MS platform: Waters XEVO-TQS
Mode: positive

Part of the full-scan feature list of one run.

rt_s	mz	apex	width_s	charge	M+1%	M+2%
378	424.911	6.4e7	14	-	-	-
378	425.039	6.3e7	14	-	-	-
378	424.975	5.7e7	12	-	-	-
378	623.580	5.5e7	12	-	-	-
378	424.847	5.5e7	12	-	-	-
378	623.516	5.4e7	10	-	-	-
378	623.452	5.2e7	10	-	-	-
378	702.135	5.1e7	8	-	-	-
378	425.679	5.1e7	10	-	-	-
378	623.324	4.9e7	12	-	-	-
378	623.388	4.7e7	10	-	-	-
378	623.708	4.5e7	14	-	-	-
378	623.004	3.9e7	12	-	-	-
378	623.196	3.9e7	12	-	-	-
378	623.132	3.6e7	12	-	-	-
378	623.260	3.4e7	12	-	-	-
378	622.940	3.1e7	10	-	-	-
382	278.730	2.0e7	29	-	-	-
382	279.050	1.9e7	29	-	-	-
384	144.829	4.9e7	12	-	-	-
384	144.893	4.4e7	12	-	-	-
384	145.149	4.2e7	12	-	-	-
384	144.573	4.0e7	12	-	-	-
384	145.213	3.8e7	12	-	-	-
384	145.277	2.9e7	12	-	-	-
384	146.814	2.3e7	10	-	-	-
384	146.750	2.2e7	10	-	-	-
384	147.006	2.1e7	12	-	-	-
384	279.178	1.9e7	31	-	-	-
384	147.070	1.9e7	10	-	-	-
384	278.922	1.9e7	31	-	-	-
384	147.198	1.8e7	10	-	-	-
384	146.558	1.7e7	10	-	-	-
384	279.370	1.5e7	24	-	-	-
384	146.494	1.4e7	10	-	-	-
384	622.876	8.9e6	10	-	-	-
384	178.193	8.3e6	16	-	-	-
386	147.262	1.5e7	10	-	-	-
386	145.405	1.1e7	8	-	-	-
388	370.999	3.3e7	10	-	-	-
388	371.127	2.6e7	12	-	-	-
388	371.191	2.6e7	12	-	-	-
388	371.063	2.6e7	12	-	-	-
388	370.935	2.6e7	12	-	-	-
388	370.871	2.5e7	10	-	-	-
388	371.383	2.5e7	10	-	-	-
388	370.807	2.4e7	10	-	-	-
388	371.319	2.2e7	10	-	-	-
388	370.743	1.9e7	10	-	-	-
388	371.447	1.7e7	10	-	-	-
388	370.679	1.3e7	10	-	-	-
391	371.255	2.4e7	12	-	-	-
391	371.511	1.5e7	10	-	-	-
397	56.001	1.6e7	14	-	-	-
397	55.873	1.5e7	8	-	-	-
397	56.065	1.5e7	14	-	-	-
397	55.809	1.3e7	8	-	-	-
397	56.193	1.2e7	8	-	-	-
397	177.873	8.5e6	18	-	-	-
399	318.942	2.9e7	12	-	-	-
399	319.134	2.5e7	12	-	-	-
399	319.070	2.5e7	12	-	-	-
399	319.262	2.5e7	12	-	-	-
399	319.198	2.5e7	12	-	-	-
399	318.814	2.3e7	12	-	-	-
399	319.006	2.2e7	12	-	-	-
399	319.326	1.8e7	12	-	-	-
399	279.434	1.0e7	18	-	-	-
401	654.823	9.2e7	31	-	-	-
401	654.951	9.0e7	22	-	-	-
401	655.143	8.5e7	22	-	-	-
401	655.207	7.7e7	27	-	-	-
401	655.335	5.5e7	20	-	-	-
401	655.527	3.4e7	20	-	-	-
401	659.048	2.9e7	20	-	-	-
401	657.640	2.7e7	20	-	-	-
401	658.920	2.5e7	18	-	-	-
401	658.792	2.5e7	18	-	-	-
401	658.728	2.5e7	18	-	-	-
401	658.664	2.5e7	18	-	-	-
401	658.536	2.4e7	18	-	-	-
401	658.984	2.3e7	18	-	-	-
401	658.088	2.3e7	20	-	-	-
401	659.112	2.2e7	18	-	-	-
401	658.216	2.2e7	20	-	-	-
401	659.240	1.9e7	18	-	-	-
401	658.280	1.7e7	18	-	-	-
401	99.871	1.5e7	31	-	-	-
401	658.408	1.4e7	18	-	-	-
401	659.304	1.4e7	16	-	-	-
403	655.015	8.9e7	27	-	-	-
403	654.887	8.3e7	31	-	-	-
403	655.079	8.2e7	35	-	-	-
403	654.759	7.8e7	31	-	-	-
403	655.271	6.7e7	33	-	-	-
403	654.567	6.2e7	31	-	-	-
403	657.256	6.1e7	47	-	-	-
403	657.320	4.9e7	22	-	-	-
403	654.503	4.6e7	22	-	-	-
403	655.399	4.6e7	20	-	-	-
403	657.384	4.6e7	22	-	-	-
403	655.463	3.9e7	20	-	-	-
403	655.911	3.8e7	22	-	-	-
403	657.448	3.7e7	22	-	-	-
403	655.719	3.6e7	18	-	-	-
403	655.783	3.5e7	20	-	-	-
403	657.512	3.5e7	20	-	-	-
403	655.655	3.4e7	18	-	-	-
403	655.847	3.4e7	22	-	-	-
403	655.591	3.2e7	20	-	-	-
403	657.576	3.1e7	20	-	-	-
403	658.024	3.0e7	18	-	-	-
403	657.704	2.8e7	20	-	-	-
403	657.768	2.8e7	22	-	-	-
403	657.832	2.7e7	18	-	-	-
403	658.856	2.5e7	18	-	-	-
403	657.960	2.4e7	18	-	-	-
403	657.896	2.4e7	18	-	-	-
403	659.176	2.3e7	18	-	-	-
403	658.152	2.2e7	18	-	-	-
403	658.600	2.2e7	18	-	-	-
403	658.472	2.0e7	14	-	-	-
403	659.368	1.2e7	12	-	-	-
405	461.086	8.0e7	8	-	-	-
405	461.278	7.3e7	8	-	-	-
405	461.342	7.3e7	8	-	-	-
405	461.214	7.0e7	10	-	-	-
405	461.150	6.9e7	8	-	-	-
405	460.958	6.7e7	8	-	-	-
405	460.894	6.4e7	8	-	-	-
405	461.406	6.2e7	10	-	-	-
405	461.022	6.2e7	10	-	-	-
405	460.830	6.1e7	8	-	-	-
405	460.766	5.5e7	6	-	-	-
405	461.470	5.2e7	10	-	-	-
405	461.534	4.6e7	8	-	-	-
405	461.598	3.9e7	8	-	-	-
405	460.702	3.3e7	8	-	-	-
405	462.367	2.4e7	8	-	-	-
405	461.727	2.3e7	8	-	-	-
405	658.344	1.6e7	18	-	-	-
407	126.321	7.8e7	33	-	-	-
407	97.950	6.5e7	27	-	-	-
407	98.014	6.1e7	29	-	-	-
407	97.630	5.0e7	27	-	-	-
407	126.385	4.6e7	27	-	-	-
407	214.823	4.3e7	12	-	-	-
407	214.695	4.1e7	12	-	-	-
407	97.502	4.1e7	12	-	-	-
407	214.567	4.1e7	12	-	-	-
407	214.631	4.0e7	12	-	-	-
407	214.439	3.8e7	10	-	-	-
407	214.503	3.8e7	12	-	-	-
407	214.375	3.1e7	8	-	-	-
407	363.379	3.0e7	20	-	-	-
407	81.363	1.9e7	8	-	-	-
407	85.013	1.6e7	8	-	-	-
407	81.555	1.5e7	10	-	-	-
407	85.077	1.5e7	10	-	-	-
407	81.619	1.5e7	8	-	-	-
407	85.141	1.4e7	8	-	-	-
409	166.538	9.6e7	33	-	-	-
409	167.307	9.4e7	31	-	-	-
409	255.742	9.0e7	24	-	-	-
409	255.934	8.9e7	24	-	-	-
409	255.806	8.9e7	22	-	-	-
409	255.678	8.7e7	22	-	-	-
409	255.998	8.7e7	22	-	-	-
409	255.870	8.6e7	22	-	-	-
409	255.549	8.2e7	20	-	-	-
409	256.062	8.1e7	22	-	-	-
409	255.614	7.9e7	22	-	-	-
409	256.190	7.7e7	24	-	-	-
409	256.126	7.5e7	22	-	-	-
409	255.485	6.6e7	22	-	-	-
409	97.822	6.1e7	24	-	-	-
409	256.254	5.9e7	22	-	-	-
409	97.886	5.4e7	29	-	-	-
409	98.142	5.1e7	29	-	-	-
409	97.694	5.0e7	29	-	-	-
409	97.566	4.5e7	29	-	-	-
409	215.015	4.2e7	12	-	-	-
409	214.951	4.1e7	12	-	-	-
409	214.759	4.1e7	12	-	-	-
409	214.887	4.0e7	12	-	-	-
409	256.318	3.9e7	12	-	-	-
409	215.079	3.8e7	10	-	-	-
409	98.270	3.8e7	12	-	-	-
409	138.873	3.7e7	12	-	-	-
409	215.143	3.6e7	12	-	-	-
409	139.129	3.5e7	12	-	-	-
409	138.937	3.5e7	12	-	-	-
409	139.193	3.3e7	12	-	-	-
409	139.065	3.3e7	12	-	-	-
409	215.207	3.3e7	10	-	-	-
409	139.257	3.2e7	12	-	-	-
409	138.617	3.0e7	12	-	-	-
409	138.553	2.7e7	12	-	-	-
409	139.321	2.7e7	10	-	-	-
409	97.438	2.6e7	12	-	-	-
